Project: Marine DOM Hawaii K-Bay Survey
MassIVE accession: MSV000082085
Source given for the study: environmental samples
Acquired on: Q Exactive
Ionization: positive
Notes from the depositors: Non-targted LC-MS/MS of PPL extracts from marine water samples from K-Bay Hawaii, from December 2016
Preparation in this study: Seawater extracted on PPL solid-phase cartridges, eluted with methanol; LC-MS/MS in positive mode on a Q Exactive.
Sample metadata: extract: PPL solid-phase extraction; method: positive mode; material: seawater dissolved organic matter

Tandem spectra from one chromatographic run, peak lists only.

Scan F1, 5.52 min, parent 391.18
strong (>30%): 149.023 391.174
medium (5-30%): 109.065 150.027 167.034 253.122 267.138 285.148 299.164 327.159 345.171 346.168 373.126 373.166 374.162 375.142
weak (<5%): 93.070 107.085 119.085 123.081 133.101 171.117 183.117 185.096 239.143 329.137 345.133 355.153

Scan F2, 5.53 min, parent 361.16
strong (>30%): 361.163
medium (5-30%): 83.049 93.070 95.085 109.065 119.086 125.060 133.101 145.101 157.101 161.096 171.117 183.117 195.117 211.112 227.143 255.138 269.154 273.122 297.148 315.123 315.159 316.159 321.131 325.143 343.119 343.154 344.153

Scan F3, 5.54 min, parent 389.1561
strong (>30%): 389.158
medium (5-30%): 105.070 107.086 109.065 119.085 133.101 145.101 147.080 157.101 161.096 163.112 171.117 173.096 297.147 325.143 327.153 343.153 371.146 371.186 372.147 372.184
weak (<5%): 95.049 97.065 121.065 197.133 213.127 325.180 349.126

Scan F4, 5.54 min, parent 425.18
strong (>30%): 107.086 109.065 135.080 171.117 229.122 255.138 257.117 271.132 299.127 299.164 301.143 327.122 327.159 343.154 345.133 345.170 361.165 362.167 363.142 363.183 373.166 389.158 390.161 391.138 391.176 407.173 409.140 409.196

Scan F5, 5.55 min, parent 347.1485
strong (>30%): 347.148
medium (5-30%): 105.070 109.065 119.086 121.101 145.101 157.101 159.117 169.101 171.117 173.096 185.096 185.133 199.112 213.128 225.128 227.107 227.143 241.122 255.138 283.133 301.143 301.179 302.143 329.138 329.176 330.137 330.173

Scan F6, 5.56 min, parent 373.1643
strong (>30%): 83.049 93.070 105.070 107.086 109.065 119.086 131.086 133.101 135.080 137.096 145.101 147.081 161.096 171.117 183.117 189.091 311.127 311.163 329.138 329.176 330.137 335.147 339.159 357.133 357.172 358.131 358.168 359.150

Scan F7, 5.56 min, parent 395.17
strong (>30%): 119.085 157.101 203.106 215.107 243.138 269.154 271.132 285.148 297.148 313.143 315.122 315.158 331.154 333.133 333.169 343.154 359.149 360.149 361.127 361.165 377.160 379.138 379.176 395.167
medium (5-30%): 287.127 287.164 349.165 378.156

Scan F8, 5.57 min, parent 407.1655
strong (>30%): 389.158 407.168
medium (5-30%): 89.060 107.086 133.101 157.102 173.096 211.113 241.122 255.138 269.153 283.132 297.148 299.164 315.159 325.143 327.159 343.154 345.169 355.155 361.165 371.149 373.128 373.166 390.154 390.200 391.129 391.181

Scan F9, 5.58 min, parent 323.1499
strong (>30%): 259.133 277.143 289.143 305.138 307.154 323.147
medium (5-30%): 107.085 109.065 145.101 157.102 159.117 161.097 171.117 173.096 173.132 187.112 201.127 203.107 213.128 217.122 231.138 243.137 245.117 261.147 287.127 305.174 306.136 306.173

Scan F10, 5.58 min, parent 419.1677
strong (>30%): 419.168
medium (5-30%): 89.060 93.070 95.085 105.070 109.065 121.065 123.080 131.086 133.101 157.101 159.117 161.096 227.107 253.122 267.139 309.147 313.143 327.158 355.154 357.172 373.164 383.150 385.166 401.157 402.157 402.195 403.177

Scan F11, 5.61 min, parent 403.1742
strong (>30%): 403.174
medium (5-30%): 81.070 83.049 93.070 105.070 107.085 109.065 119.086 121.101 123.081 135.080 145.101 149.096 151.076 157.102 159.117 175.112 177.091 189.091 323.150 339.159 351.145 357.170 363.142 369.155 385.125 385.165 386.163

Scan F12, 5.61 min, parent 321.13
strong (>30%): 257.153 303.158 321.131
medium (5-30%): 95.085 107.086 119.086 121.101 133.101 145.101 157.101 159.117 161.095 171.117 173.096 187.112 201.128 215.107 215.143 229.122 261.148 275.128 275.162 276.161 285.148 303.123 304.156 304.191 305.139
